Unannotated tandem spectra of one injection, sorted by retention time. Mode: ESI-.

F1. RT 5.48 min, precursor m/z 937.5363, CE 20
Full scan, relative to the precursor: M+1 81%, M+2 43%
peak_mz,I(rel)
314.3567,6
468.1903,12
483.1980,26
508.1708,6
509.2018,8
509.5893,7
526.1920,119
527.1926,51
528.1813,12
536.2228,6
537.2185,14
538.2415,11
540.2032,54
541.2114,233
542.2115,124
543.2160,28
555.2211,15
556.2195,13
604.3057,7
612.2166,43
612.2635,11
613.2228,40
614.1849,6
614.2448,21
667.9249,7
849.5114,24
891.5286,57
892.4907,8
892.5485,26
892.6731,13
893.5410,20
894.5579,18
924.5140,6
937.5358,999

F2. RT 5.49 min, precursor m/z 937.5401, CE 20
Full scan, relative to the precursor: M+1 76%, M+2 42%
peak_mz,I(rel)
397.4089,5
508.1881,5
508.2198,9
526.1840,128
527.1910,59
528.1861,12
528.7795,5
537.2405,6
538.2167,8
539.2108,5
540.2038,48
541.2134,294
542.2161,109
543.2177,51
554.2098,13
555.2004,12
556.2324,6
563.1869,12
563.2106,6
607.3814,9
612.2263,50
613.2211,66
614.2291,13
614.2838,8
615.2230,24
891.5291,62
891.7106,13
892.5589,47
893.5295,45
893.6765,6
896.5162,5
937.5410,999

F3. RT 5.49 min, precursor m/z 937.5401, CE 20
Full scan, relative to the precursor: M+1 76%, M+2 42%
peak_mz,I(rel)
320.0537,6
482.1881,5
483.2098,11
489.3081,12
525.1846,12
526.1871,111
526.4521,13
527.1862,62
527.6245,7
528.1915,16
536.1992,5
537.2222,14
539.1958,8
540.2009,59
541.2136,294
542.2155,112
543.2209,59
543.6838,8
555.2178,7
556.2307,5
582.2175,7
583.2237,6
612.2169,35
613.2234,40
614.2438,41
615.2574,6
806.5399,8
891.5358,62
892.5466,37
893.4955,8
893.5439,27
922.7963,5
937.5389,999

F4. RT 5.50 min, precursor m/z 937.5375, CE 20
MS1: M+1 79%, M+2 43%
peak_mz,I(rel)
448.5165,24
468.1783,17
469.1764,7
483.2098,8
525.1818,5
526.1893,132
527.1961,73
528.1796,33
528.2034,12
536.1997,6
536.2233,13
537.2193,11
538.2189,7
539.1826,18
540.2066,54
541.2112,348
542.2141,131
542.4656,6
543.2193,66
553.2366,8
556.2360,6
581.2039,6
583.2053,6
595.2073,9
596.2357,7
612.2291,39
613.2301,62
614.2297,23
614.2636,11
615.2306,13
849.5105,8
891.5378,61
892.5396,35
893.5385,29
937.5375,999

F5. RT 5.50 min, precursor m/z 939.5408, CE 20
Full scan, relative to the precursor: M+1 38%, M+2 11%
peak_mz,I(rel)
482.1975,8
483.1990,8
484.2005,8
526.1906,87
527.1949,136
528.1843,111
529.1901,27
536.2074,10
540.1698,13
540.2128,69
541.2114,250
541.3890,8
541.4490,21
542.2123,267
543.2114,210
543.3618,10
544.2135,28
553.2216,19
582.2031,15
583.2054,14
594.4518,9
612.2344,35
613.2264,32
614.2377,58
615.2234,30
616.2253,11
891.4932,11
891.5359,13
892.5395,65
893.5416,65
894.5501,29
895.5475,13
896.5328,8
937.5359,419
937.6828,14
939.5405,999

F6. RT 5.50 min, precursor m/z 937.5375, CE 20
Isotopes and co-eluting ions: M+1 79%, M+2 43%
peak_mz,I(rel)
406.2134,6
467.1842,7
468.1950,7
481.1931,10
483.1976,15
483.2285,20
509.1885,6
525.1776,5
526.1863,122
527.1918,65
528.1920,31
537.2176,18
538.2134,5
539.2063,10
540.2094,73
541.2123,301
542.2143,151
543.2113,55
543.4399,13
554.2346,9
555.2340,6
563.1851,10
596.2303,7
612.2329,39
613.2411,49
613.4097,10
614.2328,22
849.5175,6
891.5290,74
892.5212,74
893.5388,25
893.6047,6
894.5718,5
937.5369,999

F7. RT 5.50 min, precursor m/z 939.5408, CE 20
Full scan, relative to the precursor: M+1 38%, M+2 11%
peak_mz,I(rel)
481.2063,9
482.1828,17
511.2122,10
520.1989,10
526.1852,106
527.1962,165
528.1909,66
529.1904,18
536.2188,11
536.6059,12
537.2064,32
538.2102,21
539.2155,18
540.1998,72
541.1889,135
541.2173,236
542.2141,328
543.2097,167
544.2181,52
555.2202,16
584.2107,14
612.2280,51
613.2355,74
614.2311,81
615.2346,30
616.2445,21
717.0957,53
861.5131,9
891.4766,17
891.5380,51
892.5323,76
893.5274,31
893.5750,15
894.5480,33
937.5359,392
939.5421,999

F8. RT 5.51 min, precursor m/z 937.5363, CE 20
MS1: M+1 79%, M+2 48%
peak_mz,I(rel)
467.1459,6
468.1695,10
483.2059,12
509.1840,6
526.1894,149
527.1943,96
528.2036,50
536.2111,11
537.2205,13
539.1912,17
540.2070,83
541.2145,305
542.2148,160
542.3923,17
543.2206,56
543.2786,6
554.2307,6
555.2235,7
556.2382,8
563.1957,7
595.2100,6
612.2206,40
612.4177,7
613.2337,34
614.2264,36
615.2462,5
891.5321,59
892.5385,53
893.5406,22
894.5626,6
937.5352,999

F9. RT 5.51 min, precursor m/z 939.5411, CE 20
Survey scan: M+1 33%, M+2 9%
peak_mz,I(rel)
467.1388,10
469.1865,7
525.1965,17
526.1868,95
526.2978,10
526.3358,7
527.1865,128
527.2477,8
528.1880,72
529.1888,14
536.2003,17
537.2128,19
539.2028,10
539.5482,8
540.2045,52
541.2091,266
542.2131,265
543.2126,136
544.2117,53
555.2150,8
563.1954,8
582.2088,8
612.2250,30
613.2300,87
614.2369,68
615.2057,10
615.2440,13
891.5294,42
892.5347,80
893.2877,7
893.5316,57
893.7567,10
894.5378,18
895.5219,9
937.5357,472
939.5403,999

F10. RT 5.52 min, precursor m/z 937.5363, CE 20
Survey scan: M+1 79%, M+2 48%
peak_mz,I(rel)
483.1987,6
526.1901,111
527.1924,65
528.1909,22
536.2036,7
537.2121,17
539.1738,10
539.2082,10
540.2067,73
541.2141,275
542.2174,136
543.2115,57
544.2244,5
553.1999,8
555.2386,7
596.2263,6
612.2231,46
613.2279,47
614.2336,23
891.5297,77
892.5330,50
893.5561,30
894.5377,6
937.5369,999

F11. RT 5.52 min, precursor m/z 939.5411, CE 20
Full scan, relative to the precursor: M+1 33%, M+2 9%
peak_mz,I(rel)
482.1934,11
483.1901,15
484.2057,10
509.1867,9
526.1907,122
526.4104,15
527.1941,151
528.1870,82
529.1987,11
537.2121,24
538.2150,11
539.2101,16
540.2012,46
541.2113,259
542.2148,306
542.8976,9
543.2156,190
543.3953,16
544.2217,35
553.2114,9
556.2195,9
563.1981,15
612.2266,45
613.2286,51
614.2332,55
615.2336,32
616.2330,18
891.5247,44
891.7610,11
892.5345,74
893.4941,32
893.5376,52
894.5409,41
895.5358,20
937.5349,468
939.5389,999

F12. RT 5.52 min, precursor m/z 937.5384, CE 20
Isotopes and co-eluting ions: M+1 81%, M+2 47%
peak_mz,I(rel)
174.9684,9
468.1498,6
482.2004,7
483.2071,14
525.2999,11
526.1894,136
527.1899,77
528.1907,23
536.2056,11
537.2185,6
538.2140,8
539.1464,5
539.2036,10
539.2391,8
540.2068,77
541.2109,350
542.2139,152
542.3602,6
543.2083,39
555.2247,8
580.2083,5
580.4347,10
581.1845,7
596.2284,6
612.2280,42
613.2271,52
614.2403,28
615.2395,9
891.5329,63
892.5285,51
893.5367,35
894.5383,9
922.0146,11
937.5386,999

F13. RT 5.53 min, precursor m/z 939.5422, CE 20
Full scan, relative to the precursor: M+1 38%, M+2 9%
peak_mz,I(rel)
247.9933,10
468.1844,8
481.1966,11
485.2089,18
509.1816,10
522.8135,8
526.1884,98
527.1898,136
528.1913,58
529.1609,10
529.1909,18
537.2145,25
538.2191,17
539.1951,12
540.2048,75
541.2113,258
542.2102,263
543.2128,170
544.2111,53
545.2266,9
564.1965,12
581.1938,9
612.2037,31
613.2307,81
614.2336,55
615.2317,34
615.2787,17
860.5493,8
891.5289,27
892.5344,105
892.7294,13
893.5350,45
894.5421,46
895.5403,16
937.5361,508
939.5388,999

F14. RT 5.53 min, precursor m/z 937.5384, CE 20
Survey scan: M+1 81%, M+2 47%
peak_mz,I(rel)
483.1999,6
509.1719,7
526.1909,108
527.1908,53
528.1987,33
536.2104,5
539.2023,14
540.2002,75
541.1426,10
541.2136,280
542.2178,110
543.2166,43
553.2252,15
612.2333,50
613.2368,44
614.2426,18
615.2440,12
631.4605,5
891.5380,68
892.5319,44
893.5331,28
937.5389,999

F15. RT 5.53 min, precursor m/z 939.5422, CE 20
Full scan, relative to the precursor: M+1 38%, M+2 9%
peak_mz,I(rel)
205.1314,10
467.1768,12
481.1942,7
484.2016,15
515.1245,12
526.1931,95
527.1934,125
528.1939,73
529.1902,16
537.2089,8
538.2137,14
539.2009,29
539.2361,9
540.2032,86
541.2109,281
542.2122,311
543.2175,147
544.1858,14
544.2162,43
583.1904,12
597.2256,12
612.2196,34
613.2298,61
614.2322,55
614.2701,20
615.2352,21
665.9471,20
855.9636,12
891.5391,52
892.5336,109
893.5453,59
894.5250,23
894.5717,8
895.5535,9
937.5394,441
939.5403,999

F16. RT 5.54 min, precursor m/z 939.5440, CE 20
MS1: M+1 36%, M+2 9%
peak_mz,I(rel)
467.1696,18
511.2009,8
526.1869,123
527.1933,115
528.1938,70
529.2022,19
537.2014,29
538.2290,15
539.2195,33
540.1793,18
540.2180,87
541.2113,256
542.1068,7
542.2150,264
542.4689,10
543.2150,153
544.1902,23
555.1565,8
569.2098,7
582.4819,16
596.2010,11
599.2188,19
612.2234,25
612.2595,11
613.2276,42
614.2347,70
615.2333,19
891.5278,23
892.5383,93
893.5312,57
894.5363,34
895.5378,10
924.0229,9
937.5369,486
937.7155,17
939.5402,999

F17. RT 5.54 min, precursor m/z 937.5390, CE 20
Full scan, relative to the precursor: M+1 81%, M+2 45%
peak_mz,I(rel)
467.1703,5
483.2018,6
484.2097,6
509.1853,9
526.1931,135
527.1909,52
528.1901,20
536.2089,9
537.2146,9
539.2027,19
540.2039,62
541.2099,313
541.3920,6
542.2165,132
543.2131,57
554.2145,11
555.2303,6
563.1996,7
612.2233,45
613.2286,53
614.2385,27
623.0170,6
891.5293,54
892.5255,53
893.5379,32
937.5367,999

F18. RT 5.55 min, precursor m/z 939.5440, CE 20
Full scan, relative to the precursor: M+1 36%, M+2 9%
peak_mz,I(rel)
467.1706,28
510.1944,10
526.1905,107
527.1888,139
528.1912,83
536.2164,7
537.2145,22
538.2079,14
539.2048,13
540.2066,75
541.2092,281
542.2126,270
543.2109,127
544.2080,51
556.2250,8
559.6290,12
566.2025,11
568.2454,9
595.2276,9
612.2172,50
613.2266,37
614.2211,80
615.2303,26
850.5377,9
891.5405,50
892.5382,103
893.5222,107
894.5353,29
894.5809,15
895.5358,41
896.5397,22
937.5370,474
939.5400,999

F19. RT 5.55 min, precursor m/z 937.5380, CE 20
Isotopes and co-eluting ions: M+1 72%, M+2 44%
peak_mz,I(rel)
483.2144,11
508.2155,6
509.1885,9
526.1862,129
527.1881,60
528.1683,15
539.1886,15
540.2044,57
541.2133,277
542.2120,145
543.2224,52
553.2165,12
555.2283,6
563.2001,6
595.2268,6
612.2235,42
613.2361,55
614.2393,25
849.5420,6
891.5353,76
892.5397,54
893.5446,34
937.5397,999

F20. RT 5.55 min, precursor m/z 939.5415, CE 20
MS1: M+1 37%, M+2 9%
peak_mz,I(rel)
381.7394,11
467.1759,14
483.1999,13
488.6551,8
510.1780,8
525.2040,12
526.1929,134
526.4386,11
527.1889,82
528.1840,82
538.2201,20
539.2188,21
540.2047,77
541.2105,209
542.2104,232
542.3597,10
543.2145,110
544.2122,46
554.4480,18
563.1977,11
584.2103,9
595.2219,9
612.2363,34
613.2249,62
614.2316,34
615.2286,27
850.4993,9
881.2025,8
891.5413,40
892.5364,94
893.5222,80
894.5365,16
922.2315,12
937.3729,12
937.5349,329
939.5405,999

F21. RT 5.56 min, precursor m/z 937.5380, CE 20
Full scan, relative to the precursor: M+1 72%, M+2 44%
peak_mz,I(rel)
468.1766,8
482.1974,13
483.1959,6
496.1888,5
509.1795,6
510.1865,10
526.1907,122
527.1899,55
528.1968,18
536.2162,6
537.1941,7
537.2158,14
538.2307,6
540.2108,55
541.2125,258
542.2145,121
543.2125,38
555.2230,13
581.1957,6
595.2339,7
612.2312,48
613.2339,39
614.2285,15
615.2419,6
891.5314,70
892.5345,33
893.5363,26
896.7673,5
922.1441,7
937.5365,999

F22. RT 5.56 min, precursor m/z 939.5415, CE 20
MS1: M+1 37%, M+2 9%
peak_mz,I(rel)
468.1780,15
471.8340,20
481.1959,9
526.1866,138
527.1916,153
528.1934,76
529.1948,19
537.2098,21
539.2046,23
540.2092,72
540.3050,9
541.2089,343
542.1351,24
542.2142,346
543.2151,188
543.4391,15
544.2167,66
553.2219,16
554.2278,13
556.2195,11
596.2231,9
612.2311,45
613.2255,45
614.2174,42
614.2504,26
615.2244,47
655.0754,9
891.5257,35
892.5364,110
893.5276,60
894.5401,25
895.4713,11
895.5486,11
937.5360,423
937.9182,17
939.5391,999

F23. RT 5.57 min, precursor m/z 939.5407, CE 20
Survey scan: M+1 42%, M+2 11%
peak_mz,I(rel)
359.0027,15
468.1950,17
482.2108,12
483.2031,13
526.1816,143
526.2463,12
527.1862,162
528.2003,88
529.2053,13
537.1971,25
538.2224,13
539.2044,20
540.1988,88
541.2148,343
542.2134,259
543.2091,158
544.2000,30
544.2332,20
555.2196,12
556.2250,12
556.4116,12
612.2305,38
613.2191,40
613.2520,18
614.2462,61
615.2283,34
615.4565,17
616.2306,18
682.3849,22
891.5253,19
892.5354,95
893.5277,44
894.5315,23
895.5349,14
937.5428,475
939.5377,999

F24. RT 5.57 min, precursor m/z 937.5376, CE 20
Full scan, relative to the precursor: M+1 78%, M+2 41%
peak_mz,I(rel)
483.1972,9
502.1599,6
510.1949,16
526.1918,122
527.1926,50
528.1932,23
536.2128,9
537.2274,12
538.2315,5
539.1906,6
539.2247,9
540.2039,53
541.2103,320
542.2169,144
542.3789,12
543.2183,45
555.2050,6
555.2383,5
596.2401,7
612.2240,55
613.2291,45
614.2352,22
615.2421,8
891.5370,68
892.5378,43
893.5333,36
894.5692,6
937.5397,999

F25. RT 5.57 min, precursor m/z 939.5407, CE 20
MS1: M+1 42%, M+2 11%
peak_mz,I(rel)
300.0503,16
344.0114,10
485.2073,11
499.9238,9
526.1918,121
527.1876,113
528.1866,79
530.9061,9
537.2043,28
537.2350,17
538.1966,45
539.2016,10
540.2037,50
540.3138,9
541.2106,267
542.2148,288
542.5922,16
543.2129,162
544.2000,40
553.2136,11
596.2158,8
612.2217,49
613.2333,56
614.2352,73
615.2393,28
675.4054,8
696.2015,39
876.4985,7
891.5256,59
892.5336,64
893.5272,49
894.5385,44
895.5368,11
936.6141,16
937.5264,505
939.5417,999

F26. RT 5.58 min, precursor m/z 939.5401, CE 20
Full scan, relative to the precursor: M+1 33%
peak_mz,I(rel)
467.1706,10
470.1653,12
484.2063,12
501.3147,12
510.1875,11
526.1875,141
527.1923,187
528.1891,80
529.1642,18
537.2203,12
538.2122,17
540.2025,64
541.2010,334
542.2119,237
542.4503,16
543.1492,12
543.2135,140
544.1980,31
553.2479,47
580.2224,14
612.2325,44
613.2121,35
613.2480,29
614.2435,33
615.2009,17
615.2470,20
616.2150,30
818.5444,12
878.5241,42
891.5255,26
892.5340,111
893.5351,67
894.5316,17
895.5618,14
937.5343,424
939.5443,999

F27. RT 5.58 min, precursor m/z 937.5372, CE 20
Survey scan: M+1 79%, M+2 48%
peak_mz,I(rel)
171.0280,6
482.1787,5
483.2111,13
501.1500,6
523.1700,10
526.0646,6
526.1885,112
527.1998,48
528.1920,18
537.2382,6
539.1968,13
540.2018,63
541.2102,271
541.3492,5
542.2172,106
543.1895,47
543.2318,24
563.1777,6
565.1912,10
595.2356,7
612.1954,17
612.2265,41
613.2332,40
614.2315,25
615.2177,7
793.0011,6
891.5278,77
892.5455,48
893.5204,38
894.5687,6
937.5353,999

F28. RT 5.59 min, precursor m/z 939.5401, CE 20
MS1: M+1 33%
peak_mz,I(rel)
258.8591,8
468.1839,9
485.3029,10
526.0446,8
526.1938,132
527.1896,199
528.1973,51
529.1927,10
538.2336,7
539.1840,43
540.2030,39
541.2096,227
542.2130,199
543.2155,181
544.2166,41
544.2544,8
556.2189,12
563.1862,12
580.2285,9
582.2061,8
612.2183,23
613.2201,93
614.2396,66
615.2335,38
891.5284,23
892.5370,76
893.5356,50
894.5336,22
895.5474,21
937.5396,436
939.5355,999

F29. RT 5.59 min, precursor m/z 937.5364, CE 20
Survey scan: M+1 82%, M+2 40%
peak_mz,I(rel)
467.1786,7
482.1870,6
484.2056,6
524.1912,9
526.1920,135
527.1858,55
528.1634,7
528.1916,30
530.2832,9
537.1957,6
538.2239,7
539.2063,7
540.2014,90
541.2106,268
542.2126,125
543.2052,22
543.2365,11
553.2133,7
563.1888,12
580.2087,7
581.2172,7
595.2062,9
597.2394,8
612.2220,31
613.2313,62
614.2204,27
615.2272,6
891.5306,85
892.5308,50
893.5233,58
894.5658,10
937.5345,999

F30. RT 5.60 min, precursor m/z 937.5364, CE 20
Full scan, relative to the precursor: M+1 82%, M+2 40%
peak_mz,I(rel)
470.1883,6
484.1887,6
495.2041,7
509.1808,6
519.4976,6
525.1668,7
526.1894,114
527.1926,49
528.1696,8
528.1938,16
538.1998,6
538.2373,12
539.1935,9
540.2053,77
541.2127,276
542.2134,129
543.2122,68
570.0767,7
574.5307,24
595.2534,13
612.2263,41
613.2310,55
614.2338,19
615.2231,7
698.3785,6
849.5258,15
891.5352,61
892.5414,38
893.5244,21
894.5503,7
916.5916,9
937.5377,999

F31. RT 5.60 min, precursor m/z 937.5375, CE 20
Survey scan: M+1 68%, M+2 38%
peak_mz,I(rel)
466.4125,10
522.1898,5
526.1947,141
527.1853,46
527.2198,16
528.2061,6
529.1799,10
536.2104,9
539.1868,5
540.2097,86
541.2100,280
542.2148,118
543.2141,40
544.2166,7
544.6222,6
553.2207,6
555.2194,9
580.2013,28
581.2101,7
584.2154,5
612.2219,31
613.2280,29
614.2343,11
617.2348,10
840.7307,7
849.7355,5
861.2701,23
891.5424,65
892.5292,33
893.5455,20
929.5099,5
937.5374,999

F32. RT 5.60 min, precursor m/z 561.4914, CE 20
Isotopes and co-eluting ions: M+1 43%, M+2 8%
peak_mz,I(rel)
125.0249,402
126.0268,18
442.9474,20
451.4925,22
475.5031,59
491.4791,33
517.5151,22
519.4865,54
520.4596,33
520.4860,53
561.4868,999

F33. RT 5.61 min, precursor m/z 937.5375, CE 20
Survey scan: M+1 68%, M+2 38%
peak_mz,I(rel)
195.7743,7
240.9612,8
468.1910,10
482.2114,5
483.1810,6
526.1816,60
526.2051,29
527.1960,66
528.1853,15
536.2149,11
537.2217,21
538.2386,11
539.1928,21
540.2017,66
541.2120,334
542.2108,136
543.1939,15
543.2210,22
544.2006,7
556.2025,14
563.1951,6
574.1686,5
589.8484,9
612.2332,18
613.2386,82
613.3829,12
614.2526,13
616.2568,7
677.4374,33
891.5235,46
892.5195,53
893.5317,26
894.5549,17
937.5328,999

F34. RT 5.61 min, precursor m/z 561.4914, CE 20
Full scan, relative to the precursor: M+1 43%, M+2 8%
peak_mz,I(rel)
125.0221,81
477.4985,12
479.7461,10
499.5236,10
518.5098,12
519.4721,39
561.4855,999

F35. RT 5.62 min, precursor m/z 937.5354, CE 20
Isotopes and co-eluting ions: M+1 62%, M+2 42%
peak_mz,I(rel)
160.0783,59
468.1884,12
483.2095,21
509.1810,14
517.1763,18
521.1857,24
526.1956,135
527.1829,79
540.2168,97
541.2149,470
542.2208,307
543.2075,46
544.6262,11
569.2308,11
572.1729,24
583.2240,17
603.7625,10
612.2021,19
612.2488,22
613.2213,32
613.2509,52
614.2360,17
665.9456,12
706.7288,13
849.5370,13
872.6081,13
874.6215,14
881.6644,27
882.6594,44
883.6580,13
891.5242,91
892.5311,58
895.1524,30
898.6444,10
930.5203,11
937.5354,999

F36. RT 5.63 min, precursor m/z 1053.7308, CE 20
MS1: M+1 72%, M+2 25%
peak_mz,I(rel)
464.2493,6
541.2582,7
541.4721,6
719.4830,13
775.5034,8
797.4744,9
798.5114,9
1030.5070,21
1053.7377,999

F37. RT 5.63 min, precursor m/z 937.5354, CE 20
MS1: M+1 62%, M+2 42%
peak_mz,I(rel)
277.2100,34
334.0885,11
375.4443,18
400.1565,43
483.2015,20
493.5353,10
494.8197,9
524.0204,9
526.1893,190
527.2018,36
528.2047,19
536.2256,8
539.1965,11
540.1597,20
540.2237,63
541.1369,12
541.2129,328
542.1901,28
542.2204,65
543.2216,35
556.2284,15
597.2504,16
612.2110,33
613.2105,47
613.2604,37
614.2284,27
617.5570,10
650.3198,33
650.8080,9
891.4818,27
891.5310,24
892.5235,47
893.4915,56
893.5676,26
921.5461,11
937.5433,999

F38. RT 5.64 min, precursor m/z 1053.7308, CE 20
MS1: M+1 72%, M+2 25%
peak_mz,I(rel)
123.0500,5
639.7243,7
739.1099,7
775.5051,6
1053.7289,999

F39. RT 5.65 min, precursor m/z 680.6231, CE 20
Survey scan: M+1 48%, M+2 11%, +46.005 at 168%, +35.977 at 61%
peak_mz,I(rel)
223.2037,20
253.2158,76
254.2119,44
265.2201,47
266.2245,25
277.2195,13
282.2483,24
290.2641,15
296.2713,11
306.2230,19
314.2747,15
337.3496,366
338.3531,92
365.3383,21
365.3580,14
367.3692,11
378.3865,18
379.3637,12
382.3727,67
383.3148,11
383.3587,366
384.3671,123
385.3683,14
408.3850,31
424.3847,28
426.3966,201
427.3959,61
428.4019,13
438.3959,115
439.3816,12
439.4052,45
440.4116,11
645.6187,23
662.6042,25
663.6515,11
680.6252,999

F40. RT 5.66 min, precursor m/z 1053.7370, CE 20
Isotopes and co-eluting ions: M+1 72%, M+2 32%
peak_mz,I(rel)
277.2214,19
555.7939,5
592.1531,8
614.2607,27
693.0056,18
736.7164,6
797.5023,19
799.4777,5
1053.7395,999

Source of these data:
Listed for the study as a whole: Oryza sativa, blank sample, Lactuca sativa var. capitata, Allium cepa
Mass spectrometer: Waters Xevo G2 Q-Tof
Sample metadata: tissue: leaf, stem; growth med: soil (promix and vermiculite); organism: Cucurbita pepo var. melopepo; cultivar: Diner
Data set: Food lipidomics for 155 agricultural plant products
